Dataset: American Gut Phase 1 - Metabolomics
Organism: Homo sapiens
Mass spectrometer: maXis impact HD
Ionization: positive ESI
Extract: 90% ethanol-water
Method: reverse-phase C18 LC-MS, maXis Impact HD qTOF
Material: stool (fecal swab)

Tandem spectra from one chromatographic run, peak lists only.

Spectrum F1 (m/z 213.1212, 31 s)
INTENSE (> 25 %): 213.1228 | MODERATE (5–25 %): 81.0314 113.9624 116.0705 130.9404 137.9541 143.9961 151.9832 158.9954 162.0007 165.1040 166.0841 170.9579 171.0737 172.9500 173.9902 177.1262 189.0063 194.0719 195.1147 202.8808

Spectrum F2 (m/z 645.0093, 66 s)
INTENSE (> 25 %): 177.0546 460.2090 574.4041 622.0324 645.0037 | MODERATE (5–25 %): 222.9494 390.9179 400.8998 420.7384 439.9732 462.7056 462.8262 487.8110 557.8521 601.2186 625.0640

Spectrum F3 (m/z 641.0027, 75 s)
INTENSE (> 25 %): 163.0043 184.9211 270.8162 309.8561 357.0314 358.9817 401.7475 415.9810 438.7398 456.8186 476.2133 515.7537 520.9922 538.7787 586.5593 598.1723 601.9967 603.0262 624.0132 641.0086

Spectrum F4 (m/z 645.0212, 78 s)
INTENSE (> 25 %): 90.9819 645.0164 | MODERATE (5–25 %): 140.0515 216.8536 275.1137 295.0120 302.7603 333.0176 432.9539 453.9588 476.9937 488.8135 498.9949 499.7095 501.7746 504.9622 507.8054 562.3512 594.0080 602.0297 602.7970 606.3163

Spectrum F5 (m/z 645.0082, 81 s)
INTENSE (> 25 %): 276.1165 374.8093 409.3877 498.7498 558.9307 603.0421 645.0172 | MODERATE (5–25 %): 228.9958 272.9031 316.9711 431.0149 522.1176 567.5853 582.7700

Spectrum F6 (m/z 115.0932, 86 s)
INTENSE (> 25 %): 79.0529 90.9486 96.0798 115.0923

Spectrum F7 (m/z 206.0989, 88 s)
INTENSE (> 25 %): 188.0691 | MODERATE (5–25 %): 118.0645 131.0697 142.0671 144.0593 146.0586 170.0592 189.0719 | FAINT (≤ 5 %): 90.9460 159.0930 166.9457 188.8525

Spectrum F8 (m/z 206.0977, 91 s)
INTENSE (> 25 %): 188.0698 | MODERATE (5–25 %): 132.0786 144.0841 146.0586 160.0922 170.0578 189.0718 | FAINT (≤ 5 %): 95.0830 130.0611 148.0677 163.9419 181.9517

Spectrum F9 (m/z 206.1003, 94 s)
INTENSE (> 25 %): 143.0698 146.0601 188.0698 | MODERATE (5–25 %): 117.0568 118.0625 128.9490 130.0602 131.0675 132.0811 144.0791 145.0825 147.0643 159.0888 162.9719 170.0589 189.0734 | FAINT (≤ 5 %): 159.0684 203.9268

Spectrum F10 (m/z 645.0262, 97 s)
INTENSE (> 25 %): 310.9149 331.9471 502.7377 506.3747 531.7561 586.8112 645.0170 | MODERATE (5–25 %): 204.0690 461.2386 475.1437 542.8452 582.9910

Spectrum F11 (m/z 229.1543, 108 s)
INTENSE (> 25 %): 86.0945 116.0712 229.1512 | MODERATE (5–25 %): 116.0383 117.0679 119.9471 141.9897 180.0863 182.0842 184.9932 204.9639 206.9685 213.9234

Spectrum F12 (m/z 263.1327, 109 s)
INTENSE (> 25 %): 261.1286 | MODERATE (5–25 %): 188.0807 246.9284 251.9459 261.1009 | FAINT (≤ 5 %): 120.9746 172.9511 193.0564

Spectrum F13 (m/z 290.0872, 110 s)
INTENSE (> 25 %): 88.0420 134.9473 165.9709 166.0938 247.0810 247.9289 264.1077 290.0880 | MODERATE (5–25 %): 221.0635 247.9977 251.0805 266.0195 288.2141 288.2404

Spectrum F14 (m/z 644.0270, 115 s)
INTENSE (> 25 %): 168.0842 207.0787 245.0143 261.9945 292.0084 308.1026 329.0315 352.8810 366.8229 384.8916 413.8558 422.1294 428.9585 540.0202 544.0467 554.9639 576.2666 582.7799 587.3666 602.0349 622.0383 641.4860

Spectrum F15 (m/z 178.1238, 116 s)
INTENSE (> 25 %): 114.9490 119.0516 128.9502 167.0197 172.9521

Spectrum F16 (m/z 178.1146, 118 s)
INTENSE (> 25 %): 119.0480 149.9412 | MODERATE (5–25 %): 84.9362 91.0533 120.0465 157.0558 159.9439

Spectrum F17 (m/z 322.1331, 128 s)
INTENSE (> 25 %): 320.1368 | MODERATE (5–25 %): 262.1310 264.1445 319.1372 320.0497 | FAINT (≤ 5 %): 84.0885 90.9642 110.8534 129.1014 209.0400

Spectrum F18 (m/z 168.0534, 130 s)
INTENSE (> 25 %): 126.0424 168.0527 | MODERATE (5–25 %): 84.9570 89.0565 108.9448 125.9851 139.0488 142.9959 145.0511 151.0394 158.9796

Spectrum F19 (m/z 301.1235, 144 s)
INTENSE (> 25 %): 301.1263 | MODERATE (5–25 %): 131.0801 218.9680 283.1687 287.0247 | FAINT (≤ 5 %): 133.0940 141.1004 141.9566 152.9000 176.9981 186.0748 223.0653 229.0679 234.0518 241.1061 243.0688 245.1938 283.0512

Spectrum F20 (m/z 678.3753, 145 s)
INTENSE (> 25 %): 314.1683 678.3808 | MODERATE (5–25 %): 124.0977 129.0699 169.0929 189.0575 197.0052 204.9277 209.8702 214.1080 266.1457 303.1804 312.1514 334.9382 365.2232 366.9468 421.0194 500.0908 621.0676 623.1006 646.3839 663.3902

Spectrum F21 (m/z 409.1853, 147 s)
INTENSE (> 25 %): 407.1891 409.1814 | MODERATE (5–25 %): 229.9525 335.1731 360.9714 363.1716 380.3656 | FAINT (≤ 5 %): 106.0548 140.0668 151.1198 192.8573 233.0633 252.0680 297.9137 305.1510 322.8898 332.9994 367.9289 378.9928 379.9880 383.9878 407.1371

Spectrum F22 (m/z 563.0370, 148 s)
INTENSE (> 25 %): 293.0109 | MODERATE (5–25 %): 294.0156 295.0084 | FAINT (≤ 5 %): 156.0144 199.9536 311.0255

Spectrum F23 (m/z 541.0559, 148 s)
INTENSE (> 25 %): 156.0097 271.0314 | MODERATE (5–25 %): 272.0310 273.0269 | FAINT (≤ 5 %): 92.0452 116.0294 158.0069

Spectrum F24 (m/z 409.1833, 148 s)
INTENSE (> 25 %): 407.1874 409.1834 | MODERATE (5–25 %): 349.1799 | FAINT (≤ 5 %): 350.1861

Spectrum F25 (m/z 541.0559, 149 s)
INTENSE (> 25 %): 156.0099 271.0295 | MODERATE (5–25 %): 272.0310 273.0262 | FAINT (≤ 5 %): 157.0107

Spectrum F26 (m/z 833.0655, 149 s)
INTENSE (> 25 %): 293.0132 | MODERATE (5–25 %): 294.0146 295.0066 563.0388 | FAINT (≤ 5 %): 311.0271 564.0383

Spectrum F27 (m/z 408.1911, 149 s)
INTENSE (> 25 %): 349.1818 408.1920 | MODERATE (5–25 %): 350.1841

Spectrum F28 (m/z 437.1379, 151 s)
INTENSE (> 25 %): 437.1357 | MODERATE (5–25 %): 140.0623 192.9940 205.0126 217.0442 217.0886 245.0444 246.0283 269.9657 296.9531 315.0552 317.1008 335.1391 339.2204 345.0894 359.0161 371.9969 379.1304 386.8476 398.0552 419.0054 435.2213

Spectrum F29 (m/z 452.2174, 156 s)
INTENSE (> 25 %): 393.2087 452.2189 | MODERATE (5–25 %): 394.2087

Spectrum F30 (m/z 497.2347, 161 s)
INTENSE (> 25 %): 495.2424 497.2350 | MODERATE (5–25 %): 87.0465 305.0332 | FAINT (≤ 5 %): 149.0562 169.0492 171.0695 228.9206 241.0144 243.1144 245.9926 320.1340 331.9748 343.1252 344.9253 355.1960 385.4019 396.0150 403.1118 448.8266 458.5620 494.2219

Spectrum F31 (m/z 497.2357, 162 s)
INTENSE (> 25 %): 495.2401 497.2325 | MODERATE (5–25 %): 437.2261 437.2516 495.1803 | FAINT (≤ 5 %): 99.9895 438.2345 482.0108

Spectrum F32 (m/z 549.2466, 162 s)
INTENSE (> 25 %): 481.2647 | MODERATE (5–25 %): 160.1228 192.0363 221.1114 269.0207 269.1303 273.1451 292.9049 309.2015 341.0598 448.9083 453.1619 454.1043 459.2791 467.2522 482.2724 483.2636 487.0733 503.1793 509.1177 513.2086 547.1012

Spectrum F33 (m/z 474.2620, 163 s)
INTENSE (> 25 %): 89.0580 133.0845 459.2803 | MODERATE (5–25 %): 87.0419 103.0375 177.1101 221.1360 309.1906 460.2800 | FAINT (≤ 5 %): 131.0668 147.0651 175.0924 191.0901 371.2315 474.2600

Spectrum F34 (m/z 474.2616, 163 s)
INTENSE (> 25 %): 89.0584 103.0382 133.0841 177.1117 459.2803 | MODERATE (5–25 %): 87.0410 131.0688 147.0629 178.1193 191.0897 221.1358 235.1158 265.1609 460.2757 474.2627 | FAINT (≤ 5 %): 121.0465 134.0895 175.0974 327.1899 353.2195 371.2270 427.2551

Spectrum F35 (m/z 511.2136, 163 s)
INTENSE (> 25 %): 509.2210 | MODERATE (5–25 %): 451.2134 511.2135

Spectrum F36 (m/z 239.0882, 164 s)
INTENSE (> 25 %): 239.0870 | MODERATE (5–25 %): 133.0863 200.9201 206.0858 210.0118 | FAINT (≤ 5 %): 81.0701 83.0252 155.9711 177.0315 179.1440

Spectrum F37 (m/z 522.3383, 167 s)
INTENSE (> 25 %): 89.0586 133.0841 503.3062 520.3328 | MODERATE (5–25 %): 177.1108 504.3083 505.3103 | FAINT (≤ 5 %): 221.1380 522.3372

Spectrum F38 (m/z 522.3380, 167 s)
INTENSE (> 25 %): 89.0583 133.0843 503.3060 520.3323 | MODERATE (5–25 %): 177.1119 221.1366 504.3087 | FAINT (≤ 5 %): 87.0430 265.1612 309.1892 459.2815 505.3132

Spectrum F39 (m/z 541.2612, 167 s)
INTENSE (> 25 %): 539.2682 541.2645 | MODERATE (5–25 %): 481.2573 | FAINT (≤ 5 %): 539.1829

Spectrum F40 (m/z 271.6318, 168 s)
INTENSE (> 25 %): 139.0464 146.0149 156.0159 161.0624 163.0291 174.0719 189.0387 205.0906 233.0458 249.0894 249.1193 251.0788 266.9052 | MODERATE (5–25 %): 127.0753 145.0162 180.0606 181.0370 207.0511 218.1028 219.0799 237.0688 270.0927

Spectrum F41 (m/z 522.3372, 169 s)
INTENSE (> 25 %): 89.0583 133.0852 503.3067 504.3102 520.3307 | MODERATE (5–25 %): 177.1086 221.1349 415.2595 505.3147 | FAINT (≤ 5 %): 131.0690 134.0878 309.1837

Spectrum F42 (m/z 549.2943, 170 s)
INTENSE (> 25 %): 103.0373 133.0829 147.0623 485.2578 495.2409 531.2706 532.2742 549.2969 | MODERATE (5–25 %): 89.0580 103.0708 121.0862 131.0699 163.0949 191.0957 235.1191 279.1439 323.1766 437.2376 496.2413 546.8416 | FAINT (≤ 5 %): 104.0470 199.1127

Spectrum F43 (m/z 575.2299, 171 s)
INTENSE (> 25 %): 517.2244 572.3278 575.2275 | MODERATE (5–25 %): 193.0506 207.1283 214.0542 220.1731 225.0201 253.1113 289.1660 297.1100 308.9054 339.2263 356.0942 372.3105 518.2244 523.2864 531.2593 533.2311 535.1107 544.3018 573.2180

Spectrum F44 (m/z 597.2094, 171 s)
INTENSE (> 25 %): 597.2098 | MODERATE (5–25 %): 167.0633 171.0795 174.9927 206.0433 249.0401 263.1384 288.9730 298.1978 317.8338 318.0761 331.9520 337.1869 355.0807 377.2273 378.8852 405.0790 467.5509 473.1939 507.2652 507.8122 542.4207

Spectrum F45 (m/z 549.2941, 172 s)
INTENSE (> 25 %): 89.0585 133.0843 177.1117 547.3328 | MODERATE (5–25 %): 87.0423 103.0374 131.0683 134.0891 221.1387 265.1621 309.1869 353.2184 495.2378 503.3058 531.2663 | FAINT (≤ 5 %): 90.0603 175.0986 178.1144 239.1457 459.2830 532.2630 549.2917

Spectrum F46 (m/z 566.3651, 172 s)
INTENSE (> 25 %): 89.0584 133.0847 547.3318 564.3580 | MODERATE (5–25 %): 177.1100 221.1378 548.3361 566.3649 | FAINT (≤ 5 %): 90.0619 549.3311

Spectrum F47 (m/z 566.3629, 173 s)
INTENSE (> 25 %): 89.0586 133.0848 547.3315 564.3585 | MODERATE (5–25 %): 177.1111 548.3364 566.3647 | FAINT (≤ 5 %): 87.0421 131.0685 221.1385 549.3351

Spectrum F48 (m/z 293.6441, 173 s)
INTENSE (> 25 %): 116.0693 133.0906 144.9936 145.0192 169.0634 174.0689 175.0554 189.0392 196.0827 205.0318 205.0904 207.0527 225.0632 233.0702 251.0832 253.0373 268.9239 271.1299 277.0958 | MODERATE (5–25 %): 175.1316 190.0497 213.1605

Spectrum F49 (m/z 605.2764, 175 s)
INTENSE (> 25 %): 605.2701 | MODERATE (5–25 %): 113.0559 140.0989 141.0539 166.0508 172.0009 177.1077 239.0827 368.0247 494.2035 549.1357 558.2582 561.2996 | FAINT (≤ 5 %): 189.0179 202.0983 215.0821 490.1990 515.0851 526.9648 565.3818 580.5140 586.0114

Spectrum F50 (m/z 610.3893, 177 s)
INTENSE (> 25 %): 89.0589 133.0848 591.3583 608.3860 | MODERATE (5–25 %): 177.1098 592.3625 610.3917 | FAINT (≤ 5 %): 87.0436

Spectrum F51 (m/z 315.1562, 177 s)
INTENSE (> 25 %): 315.1533 | MODERATE (5–25 %): 89.0572 145.0169 152.0571 161.0108 163.0244 179.9119 189.0444 196.0932 196.8509 207.0522 209.0527 233.0721 235.0938 249.1112 251.0906 274.0126 275.1042 277.0926 293.1411 | FAINT (≤ 5 %): 102.0691 143.9749

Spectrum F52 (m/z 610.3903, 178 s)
INTENSE (> 25 %): 89.0589 133.0845 591.3604 608.3859 | MODERATE (5–25 %): 177.1114 592.3584 610.3862 | FAINT (≤ 5 %): 87.0421 221.1351 593.3687

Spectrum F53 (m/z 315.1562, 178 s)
INTENSE (> 25 %): 315.1563 | MODERATE (5–25 %): 89.0561 103.0375 188.1055 218.0963 233.0704 233.1266 249.1153 251.0799 | FAINT (≤ 5 %): 104.9183 128.0536 133.0837 145.0092 163.0291 196.0854 211.0953 228.0646 254.0830 259.9850 277.0955 297.1146 308.1707

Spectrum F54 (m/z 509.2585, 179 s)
INTENSE (> 25 %): 509.2521 | MODERATE (5–25 %): 155.0790 207.0966 237.9164 267.1213 278.0260 307.1462 325.1560 389.1524 403.9236 449.2366 458.7911 473.2681 487.0499 | FAINT (≤ 5 %): 213.1602 307.0759 358.0783 451.2493 471.0004 507.2347

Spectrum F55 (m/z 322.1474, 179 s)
INTENSE (> 25 %): 322.1470 | MODERATE (5–25 %): 82.0695 89.0605 95.0844 103.0383 129.0915 130.0461 147.0632 176.0995 179.0085 186.8152 190.0506 196.0842 199.1626 202.1082 225.1356 235.1554 241.0292 241.0792 251.0708 295.9099 297.1544

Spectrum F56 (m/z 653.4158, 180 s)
INTENSE (> 25 %): 89.0585 133.0853 177.1092 635.3842 653.4151 | MODERATE (5–25 %): 90.0600 117.0903 131.0676 221.1393 397.2384 636.3901 638.3983 650.3192 | FAINT (≤ 5 %): 87.0409 107.0695 134.0880 295.9037 353.2251 530.3317 617.3669 636.3122 637.3934

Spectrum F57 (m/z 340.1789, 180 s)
INTENSE (> 25 %): 340.1772 | FAINT (≤ 5 %): 117.0685 129.0638 130.0508 133.0876 144.0717 163.0280 168.0299 175.0038 178.1182 188.1052 207.0465 213.9691 222.1133 255.0693 267.1564 299.0832 305.0060 308.1763 315.1220 338.1709 338.6664

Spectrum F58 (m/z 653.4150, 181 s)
INTENSE (> 25 %): 89.0583 133.0852 177.1107 635.3863 636.3899 653.4132 | MODERATE (5–25 %): 87.0431 131.0675 221.1354 591.3605 637.3879 | FAINT (≤ 5 %): 90.0616 134.0893 265.1635 309.1851

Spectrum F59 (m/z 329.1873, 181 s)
INTENSE (> 25 %): 89.0588 133.0826 144.0768 177.1110 188.0994 | MODERATE (5–25 %): 80.0515 87.0477 90.0614 155.0993 165.1561 166.0887 199.0960 211.8923 221.1359 245.9344 247.1035 266.9055 281.8461 283.1732 284.1784 319.1963 327.2062

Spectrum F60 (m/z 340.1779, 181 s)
INTENSE (> 25 %): 340.1771 | MODERATE (5–25 %): 89.0575 | FAINT (≤ 5 %): 132.0707 133.0833 150.9776 175.0766 177.1133 178.1110 184.9572 189.0987 291.1183 294.1469 295.1521 310.7077 324.7847 331.2150 335.8713 337.6904 338.1739

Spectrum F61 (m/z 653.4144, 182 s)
INTENSE (> 25 %): 89.0585 133.0845 177.1101 635.3829 653.4150 | MODERATE (5–25 %): 87.0453 103.0377 636.3929 637.3898 | FAINT (≤ 5 %): 90.0603 134.0905 397.2395 441.2694 638.4021 650.3757 651.3704

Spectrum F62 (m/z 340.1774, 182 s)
INTENSE (> 25 %): 340.1794 | FAINT (≤ 5 %): 102.0634 107.0832 124.1188 132.0751 134.0411 156.9945 170.9644 175.0979 182.1065 198.0027 219.0859 244.8898 269.0689 271.1062 281.0495 326.1153 330.1940 335.3482 335.8814 337.6617

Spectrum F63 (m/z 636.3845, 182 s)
INTENSE (> 25 %): 89.0580 133.0857 177.1135 636.3890 | MODERATE (5–25 %): 103.0383 175.0951 178.1160 221.1348 235.1203 309.1940 353.2177 397.2421 397.2792 435.0215 443.2762 473.2643 503.2868 583.2903 591.4050 602.0276 612.9752 619.3220
